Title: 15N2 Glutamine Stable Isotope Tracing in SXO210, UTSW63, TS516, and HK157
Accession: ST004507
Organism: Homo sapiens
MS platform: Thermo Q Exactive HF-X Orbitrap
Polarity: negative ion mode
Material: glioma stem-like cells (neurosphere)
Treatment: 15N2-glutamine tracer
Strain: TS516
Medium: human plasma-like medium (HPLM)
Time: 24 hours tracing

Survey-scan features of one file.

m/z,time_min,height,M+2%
135.031,4.95,1.7e6,-
87.045,4.95,9.2e5,-
141.017,4.97,5.5e6,-
124.999,5.01,4.3e6,-
185.010,5.01,1.5e6,-
223.037,5.01,1.5e6,-
164.010,5.01,1.2e6,-
87.045,5.03,9.6e5,-
124.999,5.05,4.0e6,-
212.021,5.09,3.9e6,-
101.061,5.09,2.2e6,-
185.010,5.09,1.5e6,-
164.010,5.11,1.1e6,-
229.048,5.13,4.4e6,-
124.999,5.13,3.9e6,-
73.029,5.15,2.2e6,-
103.040,5.15,8.9e5,-
103.040,5.19,1.5e6,-
87.045,5.21,8.3e5,-
87.009,5.21,8.1e5,-
87.009,5.24,2.3e6,-
168.989,5.28,6.9e6,-
87.009,5.28,2.4e6,-
73.029,5.28,1.8e6,-
226.083,5.30,1.0e6,-
141.017,5.36,8.8e6,-
229.048,5.38,4.4e6,-
212.021,5.38,3.6e6,-
172.958,5.42,9.3e5,-
124.999,5.50,3.5e6,-
73.029,5.52,1.6e6,-
223.037,5.52,1.2e6,-
164.071,5.54,6.4e6,-
246.074,5.54,8.8e5,-
73.029,5.58,1.5e6,-
130.087,5.62,3.0e6,-
73.029,5.62,1.2e6,-
130.087,5.63,4.6e6,2
212.021,5.65,3.4e6,-
185.010,5.65,1.1e6,-
164.010,5.65,9.8e5,-
141.017,5.67,1.0e7,-
130.087,5.67,6.1e6,2
124.999,5.67,3.8e6,-
131.084,5.67,2.3e6,-
266.089,5.67,1.1e6,-
218.103,5.69,3.4e6,-
119.035,5.71,3.5e6,-
223.037,5.71,1.2e6,-
172.958,5.75,8.1e5,-
141.017,5.77,1.1e7,-
168.989,5.77,4.5e6,-
212.021,5.83,3.1e6,-
146.966,5.83,2.3e6,-
146.966,5.93,9.7e6,-
162.940,5.93,9.1e5,-
146.966,5.97,8.3e6,-
109.004,5.97,8.1e5,-
164.010,5.97,7.8e5,-
156.991,5.98,2.9e6,1
73.029,5.98,1.2e6,-
124.999,6.02,2.9e6,-
136.015,6.02,1.4e6,-
89.024,6.04,1.6e6,-
229.048,6.06,1.6e6,-
89.024,6.08,9.6e6,-
124.999,6.08,3.1e6,-
164.010,6.08,8.1e5,-
203.082,6.12,2.2e6,-
185.010,6.12,1.1e6,-
89.024,6.16,7.3e7,1
187.042,6.16,4.4e6,-
119.035,6.16,4.1e6,-
90.028,6.16,2.4e6,-
171.027,6.16,1.3e6,-
186.045,6.16,9.8e5,-
201.038,6.16,9.0e5,-
89.024,6.18,7.2e7,1
73.029,6.18,9.2e5,-
168.989,6.20,3.3e6,-
89.024,6.22,3.8e7,1
124.999,6.26,3.0e6,-
73.029,6.26,1.0e6,-
101.061,6.28,1.8e6,-
172.958,6.30,7.8e5,-
119.035,6.32,3.2e6,-
73.029,6.34,9.4e5,-
168.989,6.36,3.0e6,-
141.017,6.38,1.2e7,1
156.991,6.38,3.3e6,-
172.958,6.38,8.7e5,-
201.025,6.39,1.0e6,-
73.029,6.41,8.8e5,-
116.035,6.43,1.4e6,-
196.059,6.45,9.5e5,-
89.024,6.47,3.0e6,-
212.021,6.47,2.9e6,-
124.999,6.49,2.8e6,-
114.056,6.51,1.2e7,1
119.035,6.51,3.9e6,-
116.071,6.51,3.3e6,-
115.053,6.51,1.7e6,-
117.068,6.51,8.3e5,-
89.024,6.53,2.7e6,-
185.010,6.53,1.1e6,-
128.035,6.57,1.4e6,-
129.032,6.61,1.3e6,-
237.091,6.63,6.5e6,-
127.001,6.63,2.0e6,-
129.032,6.65,7.8e5,-
237.091,6.69,8.4e6,4
168.989,6.71,3.0e6,-
212.021,6.72,2.7e6,-
136.015,6.74,1.3e6,-
201.025,6.74,1.2e6,-
217.003,6.76,1.1e6,-
141.017,6.80,1.2e7,-
201.025,6.80,1.2e6,12
155.001,6.82,1.7e6,-
180.066,6.82,8.2e5,-
146.046,6.84,1.3e6,-
172.958,6.84,1.1e6,-
124.999,6.88,2.5e6,-
89.024,6.88,1.5e6,-
141.017,6.90,1.0e7,-
180.066,6.90,2.9e6,-
172.958,6.90,1.0e6,-
141.017,6.94,1.0e7,-
119.035,6.98,3.3e6,-
172.958,6.98,1.2e6,-
124.999,7.00,2.0e6,-
215.032,7.04,1.6e6,-
146.966,7.06,1.4e6,-
73.029,7.06,1.2e6,-
152.996,7.12,2.2e6,-
102.056,7.12,9.8e5,-
168.989,7.13,3.4e6,-
196.074,7.17,4.7e6,1
215.032,7.17,4.1e6,-
181.071,7.21,7.9e5,-
94.980,7.27,9.5e5,-
73.029,7.31,1.3e6,-
217.029,7.37,2.8e6,-
172.958,7.37,1.1e6,-
89.024,7.37,1.0e6,-
165.019,7.37,8.0e5,-
168.989,7.39,4.0e6,-
88.040,7.41,1.8e6,-
169.015,7.41,9.3e5,-
88.004,7.41,8.3e5,-
88.040,7.43,3.9e6,-
212.021,7.43,2.8e6,-
135.030,7.43,2.7e6,-
172.958,7.43,1.1e6,-
170.997,7.43,8.4e5,-
130.051,7.45,2.4e6,-
101.061,7.45,2.1e6,-
156.991,7.45,1.2e6,-
188.021,7.46,2.1e6,-
94.980,7.46,1.5e6,-
170.997,7.46,1.4e6,-
242.080,7.48,1.5e6,-
316.116,7.48,7.9e5,-
88.040,7.50,2.1e7,-
130.062,7.50,6.9e6,-
245.043,7.50,4.2e6,1
283.113,7.50,3.5e6,-
156.991,7.50,1.2e6,-
367.105,7.50,1.1e6,-
299.087,7.50,8.5e5,8
89.024,7.50,8.2e5,-
167.021,7.54,2.9e7,-
335.049,7.54,2.3e6,-
229.048,7.54,1.2e6,-
89.037,7.56,2.0e6,-
118.051,7.58,1.1e7,-
212.021,7.58,3.1e6,-
298.114,7.58,9.7e5,-
88.040,7.60,2.3e7,-
154.062,7.60,1.0e7,-
88.040,7.62,2.2e7,-
89.037,7.62,4.2e6,-
92.928,7.62,2.5e6,-
94.980,7.62,1.5e6,-
227.016,7.62,8.4e5,-
88.040,7.64,1.7e7,1
215.032,7.69,2.5e7,-
225.019,7.69,9.2e6,102
217.029,7.69,8.2e6,-
229.013,7.69,3.1e6,-
98.967,7.69,1.3e6,-
319.006,7.69,1.0e6,-
124.007,7.71,1.5e7,-
92.928,7.71,1.1e7,-
208.934,7.71,7.5e6,-
94.925,7.71,7.4e6,-
168.989,7.71,5.1e6,-
258.921,7.71,2.9e6,-
308.098,7.71,2.7e6,-
169.015,7.71,2.7e6,-
